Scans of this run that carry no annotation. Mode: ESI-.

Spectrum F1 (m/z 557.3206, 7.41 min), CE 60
61.9869	999
78.9573	11
129.0246	10
520.9156	14

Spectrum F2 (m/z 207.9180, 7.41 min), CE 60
61.9870	999
66.1643	109
71.1371	100
92.3433	245
95.6767	117
97.2844	102
97.3800	107
116.4195	141
120.8784	117
124.2532	129

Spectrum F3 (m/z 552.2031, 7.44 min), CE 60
65.9239	110
78.9576	999
82.2765	109
92.3444	457
114.1032	120
163.3405	113

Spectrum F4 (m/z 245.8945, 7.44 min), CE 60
52.8076	20
61.9869	999
92.3436	138
122.6601	19
154.8306	20
203.7873	20

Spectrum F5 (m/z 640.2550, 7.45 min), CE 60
78.9576	999
115.9193	400
124.9780	175
145.8303	178
162.1773	176
217.8792	179
354.6945	183
409.1068	193

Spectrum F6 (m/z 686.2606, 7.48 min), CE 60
56.9080	762
58.0210	633
86.9599	875
223.8488	959
411.7890	940
418.4311	999

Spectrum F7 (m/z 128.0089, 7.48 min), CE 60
54.5911	156
77.7904	233
92.3427	999

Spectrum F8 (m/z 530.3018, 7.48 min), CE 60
78.9575	999
124.9940	168
303.8993	163
393.7557	173
419.9845	182

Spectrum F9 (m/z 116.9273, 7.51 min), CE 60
99.9245	999
100.9246	124
116.9273	124

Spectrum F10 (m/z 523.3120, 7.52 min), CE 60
61.9142	364
78.9574	999
96.9587	624
520.8972	609

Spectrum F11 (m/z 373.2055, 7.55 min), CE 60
62.6615	10
79.9559	999
86.4571	13
90.3328	14
93.5684	12
107.9507	11
200.2719	13
213.2099	14
248.4993	12

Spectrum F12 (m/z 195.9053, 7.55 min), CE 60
57.0575	10
61.9869	195
103.9189	999
104.9194	19
160.8410	642
161.8411	16

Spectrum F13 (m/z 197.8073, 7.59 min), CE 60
61.9869	183
71.0676	17
150.0066	20
160.8410	321
162.8381	999

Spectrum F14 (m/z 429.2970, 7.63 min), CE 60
68.0174	206
72.0439	243
87.0547	482
99.0550	999
224.1758	221
360.8049	231
365.0194	228
423.8279	247

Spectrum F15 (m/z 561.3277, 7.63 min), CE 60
51.1698	510
59.6344	478
62.2105	543
92.2748	663
92.3425	999
113.4490	710
148.1955	561
329.5469	613

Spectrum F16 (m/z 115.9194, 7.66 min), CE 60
97.9300	17
99.9244	999
100.9244	28
115.9194	100

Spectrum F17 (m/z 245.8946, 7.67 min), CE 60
52.7268	22
61.9869	999
62.7085	19
63.3812	19
82.6301	27
88.7273	21
92.3440	100
95.0557	22
110.3052	22

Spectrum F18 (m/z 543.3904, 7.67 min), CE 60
62.9867	165
64.1353	140
71.1751	151
92.3389	170
92.3440	999
117.3375	152
125.5669	166
306.4277	172
325.9423	174
520.9086	202

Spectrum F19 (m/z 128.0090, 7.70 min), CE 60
50.6653	739
71.0416	841
74.1594	927
77.5393	999
83.5063	877
87.6653	882
116.0394	968
125.3304	999

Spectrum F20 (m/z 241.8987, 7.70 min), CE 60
61.9869	220
103.9189	999
134.8934	13

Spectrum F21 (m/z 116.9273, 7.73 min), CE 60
99.9244	999
100.9245	112
116.9271	117

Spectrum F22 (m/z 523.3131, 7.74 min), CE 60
52.2819	204
71.3062	213
78.9576	999
84.1393	214
92.3393	444
92.3447	769
96.9587	308
124.7975	289
161.4605	244
286.9813	232

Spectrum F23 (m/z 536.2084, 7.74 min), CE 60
78.9577	999
176.0621	114
177.8948	98
211.0721	102
220.0452	103
257.7183	122
272.8195	93
482.8300	123

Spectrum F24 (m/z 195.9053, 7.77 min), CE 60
61.9869	201
103.9188	999
139.0999	14
160.8409	831

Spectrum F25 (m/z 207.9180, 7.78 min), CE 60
56.1479	80
61.9869	999
67.3499	85
92.3417	125
100.5120	95
127.8693	125
150.2468	89

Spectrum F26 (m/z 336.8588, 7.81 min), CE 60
51.0456	547
58.9574	999
87.9236	899
214.0643	760
271.2498	771
272.0479	767
274.7694	688
304.3410	739

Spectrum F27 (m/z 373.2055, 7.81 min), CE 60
79.9560	999
97.8947	51
105.1148	51
125.9062	49

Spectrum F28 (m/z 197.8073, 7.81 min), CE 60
56.9065	18
61.9869	117
66.0980	19
81.0202	23
84.1137	21
136.0925	22
160.8409	303
162.8380	999

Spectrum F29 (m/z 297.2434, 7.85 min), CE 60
99.9244	475
134.8936	999
136.8899	306
178.9498	255
297.2423	375

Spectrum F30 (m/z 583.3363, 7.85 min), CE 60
61.9869	999
71.9296	22
76.8913	15
78.9579	25
80.0409	16

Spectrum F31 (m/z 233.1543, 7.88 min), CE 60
67.2062	180
92.0652	176
92.3406	328
131.5376	196
153.3754	171
181.6326	185
186.5806	184
233.1546	999

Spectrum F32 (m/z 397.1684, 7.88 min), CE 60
99.9242	999
116.9271	939
194.7879	134
284.2889	136
293.8764	153

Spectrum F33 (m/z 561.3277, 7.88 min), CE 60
72.8941	644
90.0869	770
274.1443	815
320.0402	881
435.4587	825
520.8409	999

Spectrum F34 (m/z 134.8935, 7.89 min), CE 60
96.8879	11
97.9301	17
99.9244	999
100.9245	123
134.8934	415

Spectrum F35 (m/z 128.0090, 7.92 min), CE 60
52.4258	733
97.9365	999
114.3738	958
124.4079	965

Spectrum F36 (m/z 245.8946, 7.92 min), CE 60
61.9869	999
78.9572	13
91.9197	22
127.8256	17
136.9306	15
224.2624	14

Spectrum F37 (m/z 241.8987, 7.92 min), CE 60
57.0755	18
61.9869	267
70.9946	27
103.9188	999
116.9083	22
134.8932	26

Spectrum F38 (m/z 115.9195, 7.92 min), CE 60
97.9301	17
99.9245	999
100.9244	35
115.9194	100

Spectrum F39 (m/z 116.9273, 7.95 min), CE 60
99.9245	999
100.9246	115
116.9273	161

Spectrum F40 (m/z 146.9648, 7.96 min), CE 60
58.9574	25
61.9869	999
87.9237	82

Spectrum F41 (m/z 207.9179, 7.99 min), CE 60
55.1894	103
60.0417	96
61.9869	999
74.2350	93
85.9351	87
143.7928	106
150.5494	105

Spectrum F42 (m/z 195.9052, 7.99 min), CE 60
61.9868	27
66.9614	17
103.9188	129
160.8410	999

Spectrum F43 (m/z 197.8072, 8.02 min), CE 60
55.9291	17
61.9869	125
68.0734	16
74.9930	13
106.1371	19
123.9601	17
160.8411	353
162.8381	999

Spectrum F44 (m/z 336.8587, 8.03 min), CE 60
50.5564	190
92.3392	284
92.3445	999
107.7163	246
118.9424	201
132.8568	213
176.7186	224
205.3920	233
257.7283	206

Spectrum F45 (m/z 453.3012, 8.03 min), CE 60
73.9029	818
78.9573	999
113.0310	739
316.2137	875

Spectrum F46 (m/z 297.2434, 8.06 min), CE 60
87.2969	439
92.3409	999
92.3458	559
107.3843	537
134.5001	449
294.4147	455
297.2418	886

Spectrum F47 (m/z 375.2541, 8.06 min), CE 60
53.6432	186
60.1584	170
62.3507	191
84.5686	237
86.0154	198
92.3417	999
94.6450	222
102.2554	220
135.4159	214
259.9748	233

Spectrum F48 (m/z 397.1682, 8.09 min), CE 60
58.0121	48
99.9245	999
115.9191	235
116.9272	676
192.1783	68
254.9428	72

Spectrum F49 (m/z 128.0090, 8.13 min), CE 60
70.3084	301
70.8993	295
76.0270	344
78.4069	358
92.3403	999

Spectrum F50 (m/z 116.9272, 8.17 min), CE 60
99.9244	999
100.9245	136
116.9272	141

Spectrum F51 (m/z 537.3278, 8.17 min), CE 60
64.9631	166
78.9574	999
79.9556	245
153.1690	215
331.8005	259

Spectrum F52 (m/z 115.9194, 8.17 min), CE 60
97.9301	12
99.9244	999
100.9245	32
115.9194	97

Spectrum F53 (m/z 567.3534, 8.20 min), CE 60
92.3439	607
93.4761	525
125.8719	999
140.8350	510
171.0810	609
213.6676	599

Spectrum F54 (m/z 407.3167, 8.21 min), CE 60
84.9534	809
151.8540	853
343.3312	999
351.1182	920

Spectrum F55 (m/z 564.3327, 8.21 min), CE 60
116.0492	999
144.0444	723
471.1272	122
501.8698	136
539.1253	147

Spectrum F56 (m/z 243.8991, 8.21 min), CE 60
61.9869	999
89.9240	26
119.9225	28

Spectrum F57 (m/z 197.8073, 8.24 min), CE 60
50.3670	15
50.4771	17
50.6553	17
61.9868	180
62.5619	18
63.3142	16
66.2757	17
66.7773	18
92.3429	19
112.7215	19
148.7656	22
160.8410	342
162.8380	999

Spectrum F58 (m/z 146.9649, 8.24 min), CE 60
58.9575	55
61.9869	999
87.9239	100
103.9188	10
123.9449	13

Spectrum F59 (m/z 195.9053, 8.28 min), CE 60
61.9869	246
87.9785	18
103.9188	999
115.1378	18
140.0253	19
160.8413	821

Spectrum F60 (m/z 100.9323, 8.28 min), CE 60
99.9245	999
100.9246	98
100.9322	54
100.9594	31

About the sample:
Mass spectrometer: Thermo Q Exactive Orbitrap
Run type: pooled QC
Run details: duration: 2 weeks; chromatography: Reversed phase; ACQUITY UPLC HSS T3 (100 x 2.1mm, 1.8um); material: Feces
Title: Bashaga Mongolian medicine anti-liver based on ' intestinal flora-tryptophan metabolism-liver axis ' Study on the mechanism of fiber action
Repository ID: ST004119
